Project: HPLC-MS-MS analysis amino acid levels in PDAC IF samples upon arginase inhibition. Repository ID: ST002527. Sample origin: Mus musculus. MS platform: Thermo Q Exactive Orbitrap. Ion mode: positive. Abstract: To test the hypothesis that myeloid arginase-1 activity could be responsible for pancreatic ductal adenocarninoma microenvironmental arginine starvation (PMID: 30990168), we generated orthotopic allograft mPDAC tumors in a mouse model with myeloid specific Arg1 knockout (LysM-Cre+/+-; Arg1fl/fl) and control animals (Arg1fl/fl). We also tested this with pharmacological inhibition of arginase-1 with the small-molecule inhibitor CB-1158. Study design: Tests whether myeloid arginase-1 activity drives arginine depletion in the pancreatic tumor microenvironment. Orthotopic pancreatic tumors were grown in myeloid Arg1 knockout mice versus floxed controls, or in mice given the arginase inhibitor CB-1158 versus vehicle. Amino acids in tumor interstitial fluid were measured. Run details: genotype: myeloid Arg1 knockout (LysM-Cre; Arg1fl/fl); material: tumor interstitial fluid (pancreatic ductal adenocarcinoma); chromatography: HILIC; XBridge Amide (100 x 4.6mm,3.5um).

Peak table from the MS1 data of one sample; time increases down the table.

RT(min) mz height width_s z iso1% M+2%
7.00 156.984 1.1e5 10 - - -
7.00 200.007 6.6e4 21 - - -
7.00 168.961 5.6e4 21 - - -
7.00 218.082 5.3e4 7 - - -
7.00 181.053 4.1e4 6 - - -
7.02 358.206 1.1e5 9 - - -
7.02 143.081 5.4e4 22 - - -
7.04 244.154 3.0e5 11 1 13 -
7.04 140.070 3.4e4 14 - - -
7.04 261.160 2.4e4 6 - - -
7.07 116.107 1.8e5 9 - - -
7.07 271.074 7.2e4 9 - - -
7.07 411.117 7.2e4 8 - - -
7.07 167.081 3.4e4 20 - - -
7.07 259.104 2.7e4 11 - - -
7.07 225.196 2.5e4 15 - - -
7.09 228.098 2.2e5 16 - - -
7.09 314.180 6.4e4 12 - - -
7.09 155.118 4.9e4 11 - - -
7.09 88.064 3.0e4 11 - - -
7.12 179.040 1.8e5 12 - - -
7.12 181.037 5.5e4 14 - - -
7.15 338.050 2.3e5 12 - - -
7.15 173.081 1.8e5 11 - - -
7.15 177.043 1.7e5 12 - - -
7.15 340.047 1.6e5 12 - - -
7.15 336.053 1.3e5 12 - - -
7.15 285.047 8.2e4 12 - - -
7.15 342.044 5.7e4 12 - - -
7.15 264.126 5.6e4 9 - - -
7.15 283.050 5.4e4 14 - - -
7.15 85.029 3.3e4 8 - - -
7.15 162.112 3.0e4 11 - - -
7.15 280.049 2.4e4 6 - - -
7.18 130.050 4.2e5 13 1 5 -
7.18 232.142 1.7e5 11 - - -
7.18 232.144 1.6e5 11 - - -
7.18 173.092 1.4e5 25 - - -
7.18 171.076 8.2e4 12 - - -
7.18 232.138 7.3e4 11 - - -
7.18 127.050 6.0e4 30 - - -
7.18 287.044 5.3e4 12 - - -
7.18 310.131 5.1e4 8 - - -
7.18 146.027 2.7e4 11 - - -
7.20 158.081 2.0e5 29 - - -
7.20 159.076 1.6e5 15 - - -
7.20 147.076 8.3e4 20 - - -
7.20 148.060 5.8e4 15 - - -
7.20 125.076 2.9e4 11 - - -
7.22 112.050 5.6e5 16 - - -
7.22 113.107 3.3e5 28 - - -
7.22 191.048 2.5e5 9 - - -
7.22 270.154 2.3e5 9 - - -
7.22 127.073 1.2e5 6 - - -
7.22 253.128 1.0e5 7 - - -
7.22 186.112 9.0e4 12 - - -
7.22 222.097 8.9e4 16 - - -
7.22 159.051 8.4e4 6 - - -
7.22 135.066 6.3e4 12 - - -
7.22 85.028 4.5e4 11 - - -
7.22 152.071 4.1e4 28 - - -
7.25 194.117 7.7e5 27 - - -
7.25 219.079 4.5e5 7 - - -
7.25 138.043 3.1e5 7 - - -
7.25 144.065 3.0e5 28 - - -
7.25 275.110 2.0e5 6 - - -
7.25 286.150 1.9e5 7 - - -
7.25 106.086 1.7e5 22 - - -
7.25 204.087 9.6e4 19 - - -
7.25 169.061 9.6e4 10 - - -
7.25 285.083 9.5e4 7 - - -
7.25 256.118 9.3e4 7 - - -
7.25 270.085 8.0e4 7 - - -
7.25 123.084 7.0e4 30 - - -
7.25 60.058 6.8e4 25 - - -
7.25 152.057 6.2e4 6 - - -
7.25 260.149 5.7e4 6 - - -
7.25 372.249 5.5e4 6 - - -
7.25 186.058 5.1e4 7 - - -
7.25 168.065 4.8e4 26 - - -
7.25 182.081 4.1e4 7 - - -
7.25 186.076 3.7e4 14 - - -
7.27 434.166 3.5e5 6 - - -
7.27 444.193 2.7e5 6 - - -
7.27 190.144 2.7e5 8 - - -
7.27 132.081 2.7e5 10 - - -
7.27 385.316 2.6e5 6 - - -
7.27 246.206 2.2e5 22 - - -
7.27 262.201 1.8e5 28 - - -
7.27 268.104 1.7e5 55 - - -
7.27 303.065 1.6e5 8 - - -
7.27 332.096 1.3e5 6 - - -
7.27 159.028 1.3e5 14 - - -
7.27 288.180 1.3e5 7 - - -
7.27 338.967 9.1e4 7 - - -
7.27 143.073 8.4e4 7 - - -
7.27 177.102 8.4e4 7 - - -
7.27 190.107 7.6e4 20 - - -
7.27 130.061 6.4e4 8 - - -
7.27 141.102 6.0e4 13 - - -
7.27 165.091 5.9e4 7 - - -
7.27 158.013 4.9e4 8 - - -
7.27 91.058 4.8e4 13 - - -
7.29 146.060 5.0e5 8 - - -
7.29 159.092 4.6e5 10 - - -
7.29 217.140 4.2e5 10 - - -
7.29 207.112 3.8e5 8 - - -
7.29 246.170 2.6e5 8 - - -
7.29 206.095 2.4e5 10 - - -
7.29 289.187 2.3e5 7 - - -
7.29 274.165 1.3e5 7 - - -
7.29 326.145 1.2e5 8 - - -
7.29 281.009 1.1e5 8 - - -
7.29 170.060 1.1e5 8 - - -
7.29 243.218 1.1e5 7 - - -
7.29 371.301 1.1e5 6 - - -
7.29 121.974 1.0e5 31 - - -
7.29 244.190 7.5e4 28 - - -
7.29 174.112 7.2e4 30 - - -
7.29 301.186 7.2e4 8 - - -
7.29 198.095 6.7e4 6 - - -
7.29 148.097 6.0e4 12 - - -
7.29 239.149 5.3e4 10 - - -
7.29 177.207 5.0e4 8 - - -
7.29 228.232 4.2e4 13 - - -
7.32 130.065 7.5e5 11 1 10 -
7.32 118.065 7.3e5 11 - - -
7.32 243.053 6.9e5 11 1 12 -
7.32 144.081 4.7e5 10 - - -
7.32 131.049 4.1e5 10 - - -
7.32 174.107 3.7e5 8 - - -
7.32 140.079 3.4e5 10 - - -
7.32 190.086 3.4e5 10 - - -
7.32 265.035 3.3e5 8 1 17 -
7.32 152.107 3.2e5 10 - - -
7.32 278.171 3.2e5 10 - - -
7.32 249.061 3.0e5 8 - - -
7.32 103.054 2.9e5 10 - - -
7.32 158.090 2.6e5 10 - - -
7.32 199.116 2.1e5 10 - - -
7.32 114.072 2.0e5 8 - - -
7.32 107.049 1.5e5 10 - - -
7.32 231.134 1.4e5 10 - - -
7.32 264.054 1.3e5 8 - - -
7.32 247.058 1.2e5 7 - - -
7.32 121.078 1.0e5 10 - - -
7.32 274.081 1.0e5 7 - - -
7.32 123.117 7.8e4 14 - - -
7.32 98.077 7.2e4 6 - - -
7.32 157.097 5.0e4 13 - - -
7.32 117.066 3.5e4 14 - - -
7.34 169.084 5.9e5 10 - - -
7.34 167.083 4.8e5 10 - - -
7.34 149.060 4.6e5 10 - - -
7.34 111.081 4.6e5 10 - - -
7.34 209.102 3.4e5 8 - - -
7.34 102.055 2.8e5 63 - - -
7.34 226.024 2.5e5 11 - - -
7.34 210.050 2.2e5 10 - - -
7.34 231.084 1.9e5 10 - - -
7.34 226.128 1.4e5 8 - - -
7.34 201.112 1.0e5 21 - - -
7.34 77.038 9.4e4 10 - - -
7.34 132.088 8.8e4 8 - - -
7.34 287.125 8.3e4 10 - - -
7.34 283.982 7.9e4 10 - - -
7.34 454.743 7.9e4 7 - - -
7.34 186.161 7.0e4 14 - - -
7.34 170.117 6.9e4 33 - - -
7.34 165.094 6.5e4 7 - - -
7.34 109.076 5.3e4 33 - - -
7.36 190.996 7.0e5 8 - - -
7.36 170.081 4.4e5 10 - - -
7.36 408.177 3.4e5 8 - - -
7.36 176.102 2.9e5 11 - - -
7.36 418.205 2.6e5 8 - - -
7.36 175.023 2.3e5 8 - - -
7.36 236.051 1.9e5 11 - - -
7.36 139.137 1.6e5 11 - - -
7.36 228.196 1.6e5 33 - - -
7.36 176.096 1.4e5 7 - - -
7.36 176.140 1.3e5 10 - - -
7.36 166.111 1.3e5 8 - - -
7.36 127.086 9.8e4 31 - - -
7.36 322.993 9.7e4 8 - - -
7.36 129.066 8.8e4 32 - - -
7.36 116.891 8.7e4 25 - - -
7.36 248.955 8.4e4 7 - - -
7.36 447.188 8.1e4 8 - - -
7.36 202.107 7.6e4 15 - - -
7.36 252.025 7.4e4 11 - - -
7.36 228.134 6.0e4 11 - - -
7.39 139.125 6.9e5 10 - - -
7.39 132.108 6.4e5 20 - - -
7.39 180.145 6.3e5 20 - - -
7.39 175.001 3.7e5 14 - - -
7.39 139.127 3.3e5 10 - - -
7.39 132.118 3.1e5 7 - - -
7.39 317.218 2.7e5 10 - - -
7.39 132.112 2.3e5 15 - - -
7.39 201.052 2.3e5 10 - - -
7.39 132.114 1.9e5 18 - - -
7.39 217.118 1.7e5 8 - - -
7.39 139.099 1.5e5 21 - - -
7.39 139.105 1.1e5 17 - - -
7.39 192.065 1.1e5 8 - - -
7.39 271.096 1.0e5 21 - - -
7.39 139.174 9.5e4 17 - - -
7.39 131.397 9.2e4 17 - - -
7.39 139.163 9.0e4 17 - - -
7.39 243.133 8.9e4 15 - - -
7.39 172.119 8.0e4 17 - - -
7.39 127.123 7.9e4 27 - - -
7.39 432.731 7.8e4 10 - - -
7.39 138.055 7.2e4 31 - - -
7.39 192.003 6.4e4 15 - - -
7.39 410.718 6.3e4 10 - - -
7.39 245.114 5.8e4 14 - - -
7.39 251.136 5.8e4 11 - - -
7.39 236.149 5.2e4 14 - - -
7.41 339.132 6.7e5 8 - - -
7.41 114.893 3.4e5 39 - - -
7.41 170.128 2.5e5 21 - - -
7.41 305.162 2.2e5 8 - - -
7.41 100.076 2.1e5 31 - - -
7.41 275.171 1.2e5 8 - - -
7.41 197.176 1.1e5 13 - - -
7.41 318.190 9.8e4 17 - - -
7.41 188.128 9.2e4 21 - - -
7.41 381.179 8.3e4 6 - - -
7.41 140.108 8.2e4 25 - - -
7.41 246.784 8.0e4 7 - - -
7.41 255.118 5.2e4 11 - - -
7.41 174.148 4.5e4 20 - - -
7.41 300.200 4.1e4 6 - - -
7.43 381.210 6.1e5 15 - - -
7.43 155.087 3.4e5 20 - - -
7.43 301.152 3.2e5 14 - - -
7.43 259.165 1.7e5 10 - - -
7.43 279.133 1.5e5 13 - - -
7.43 485.190 9.6e4 7 - - -
7.43 86.099 9.2e4 11 - - -
7.43 172.133 6.6e4 31 - - -
7.43 361.164 6.2e4 11 - - -
7.43 75.057 6.2e4 38 - - -
7.43 131.121 5.7e4 8 - - -
7.46 287.063 6.8e5 14 1 13 -
7.46 230.138 5.3e5 8 1 13 -
7.46 146.117 4.3e5 10 - - -
7.46 319.010 3.6e5 18 - - -
7.46 185.128 2.6e5 14 - - -
7.46 341.290 2.0e5 10 - - -
7.46 257.074 1.7e5 11 - - -
7.46 125.071 1.3e5 54 - - -
7.46 360.995 1.2e5 10 - - -
7.46 187.037 1.1e5 14 - - -
7.46 376.968 9.3e4 13 - - -
7.46 170.854 8.6e4 30 - - -
7.46 230.006 7.0e4 17 - - -
7.46 321.008 6.4e4 14 - - -
7.46 184.063 5.7e4 6 - - -
7.46 91.052 5.6e4 30 - - -
7.46 234.024 4.6e4 13 - - -
7.46 174.076 4.3e4 6 - - -
7.48 75.076 3.1e5 105 - - -
7.48 331.988 1.7e5 8 3 73 -
7.48 233.042 1.4e5 8 - - -
7.48 470.369 1.3e5 8 - - -
7.48 89.107 1.0e5 17 - - -
7.48 412.140 9.0e4 11 - - -
7.48 194.165 8.3e4 13 - - -
7.48 180.101 7.6e4 18 - - -
7.48 375.097 7.3e4 18 - - -
7.48 167.013 4.2e4 9 - - -
7.50 139.123 7.0e5 18 - - -
7.50 282.048 6.9e5 10 - - -
7.50 112.051 4.8e5 10 - - -
7.50 104.070 3.5e5 41 - - -
7.50 266.074 3.1e5 10 - - -
7.50 187.057 2.5e5 8 - - -
7.50 132.120 2.5e5 16 - - -
7.50 132.085 2.2e5 11 - - -
7.50 203.032 1.9e5 8 - - -
7.50 217.068 1.6e5 10 - - -
7.50 219.136 1.2e5 8 - - -
7.50 182.102 1.0e5 7 - - -
7.50 200.164 9.6e4 23 - - -
7.50 284.046 6.7e4 10 - - -
7.50 395.194 5.6e4 11 - - -
7.50 337.142 5.4e4 7 - - -
7.50 183.112 4.7e4 8 - - -
7.50 87.092 4.2e4 8 - - -
7.50 125.107 3.8e4 8 - - -
7.53 302.145 6.1e5 10 1 13 -
7.53 80.948 5.2e5 35 - - -
7.53 246.133 3.7e5 7 - - -
7.53 98.919 3.7e5 32 - - -
7.53 148.097 3.2e5 11 - - -
7.53 346.331 1.8e5 27 - - -
7.53 172.097 1.6e5 15 - - -
7.53 274.165 1.5e5 10 - - -
7.53 256.094 1.5e5 10 - - -
7.53 139.129 1.3e5 20 - - -
7.53 240.120 1.1e5 10 - - -
7.53 419.157 1.1e5 8 - - -
7.53 101.107 7.2e4 13 - - -
7.53 184.181 7.1e4 13 - - -
7.53 157.097 6.9e4 14 - - -
7.53 382.213 6.9e4 13 - - -
7.53 214.836 6.5e4 8 - - -
7.53 123.941 5.8e4 13 - - -
7.53 228.813 4.5e4 10 - - -
7.53 111.055 4.1e4 13 - - -
7.53 342.238 4.0e4 8 - - -
7.53 93.065 3.8e4 13 - - -
7.53 186.112 3.6e4 11 - - -
7.55 132.098 7.7e5 8 - - -
7.55 139.114 7.4e5 8 - - -
7.55 141.123 5.4e5 21 - - -
7.55 140.125 4.6e5 11 - - -
7.55 276.180 3.3e5 10 - - -
7.55 118.122 3.0e5 13 - - -
7.55 91.107 2.0e5 21 - - -
7.55 74.087 8.7e4 11 - - -
7.55 293.078 5.5e4 14 - - -
7.55 84.044 5.4e4 45 - - -
7.55 154.880 4.6e4 11 - - -
7.57 158.165 5.5e5 23 - - -
7.57 138.122 5.4e5 13 - - -
7.57 155.010 1.1e5 9 - - -
7.57 69.070 9.7e4 8 - - -
7.57 278.113 8.8e4 10 - - -
7.57 368.181 8.5e4 14 - - -
7.57 154.215 7.9e4 20 - - -
7.57 114.055 7.7e4 39 - - -
7.57 342.275 7.3e4 6 - - -
7.57 257.015 6.6e4 8 - - -
7.57 262.136 5.1e4 17 - - -
7.57 303.202 4.9e4 7 - - -
7.57 237.087 4.6e4 7 - - -
7.57 252.857 4.1e4 20 - - -
7.60 260.053 6.4e5 10 1 9 -
7.60 129.139 6.3e5 21 - - -
7.60 211.273 5.5e5 14 1 11 -
7.60 215.031 3.6e5 9 - - -
7.60 208.013 3.3e5 9 - - -
7.60 214.948 2.7e5 9 - - -
7.60 137.112 2.3e5 21 - - -
7.60 198.974 1.7e5 9 - - -
7.60 112.112 1.5e5 19 - - -
7.60 227.223 1.3e5 24 - - -
7.60 122.924 1.2e5 21 - - -
7.60 221.092 1.2e5 10 - - -
7.60 230.922 1.1e5 10 - - -
7.60 168.949 1.0e5 34 - - -
7.60 262.068 8.4e4 7 - - -
7.60 210.267 8.3e4 14 - - -
7.60 131.090 7.3e4 10 - - -
7.60 139.914 7.0e4 11 - - -
7.60 300.095 6.9e4 6 - - -
7.60 265.154 5.4e4 10 - - -
7.60 147.162 5.0e4 8 - - -
7.60 422.194 4.5e4 14 - - -
7.60 297.108 4.0e4 6 - - -
7.62 166.951 7.4e5 28 - - -
7.62 244.079 4.2e5 11 - - -
7.62 204.086 2.4e5 14 - - -
7.62 81.988 2.0e5 43 - - -
7.62 192.102 1.6e5 13 - - -
7.62 223.273 1.5e5 24 - - -
7.62 185.021 1.0e5 13 - - -
7.62 106.950 7.6e4 14 - - -
7.62 246.095 7.0e4 10 - - -
7.62 182.026 6.4e4 12 - - -
7.62 274.043 6.4e4 6 - - -
7.62 198.053 6.2e4 17 - - -
7.62 210.012 5.5e4 9 - - -
7.62 232.980 4.6e4 10 - - -
7.65 219.097 1.5e5 13 - - -
7.65 222.097 1.3e5 14 - - -
7.65 190.155 1.2e5 14 - - -
7.65 242.053 1.0e5 34 - - -
7.65 223.058 7.3e4 30 - - -
7.65 84.057 5.1e4 11 - - -
7.65 248.953 4.9e4 14 - - -
7.67 118.070 1.9e5 12 - - -
7.67 322.054 1.7e5 9 - - -
7.67 91.113 1.4e5 25 - - -
7.67 183.158 1.0e5 12 - - -
7.67 67.042 8.5e4 130 - - -
7.67 180.987 6.0e4 9 - - -
7.69 216.170 3.6e5 9 - - -
7.69 151.058 3.0e5 10 - - -
7.69 215.139 1.2e5 21 - - -
7.69 254.040 1.2e5 9 - - -
7.69 88.112 6.0e4 19 - - -
7.69 287.207 5.9e4 6 - - -
7.69 311.034 5.9e4 6 - - -
7.69 108.060 5.8e4 6 - - -
7.72 222.055 7.5e5 47 - - -
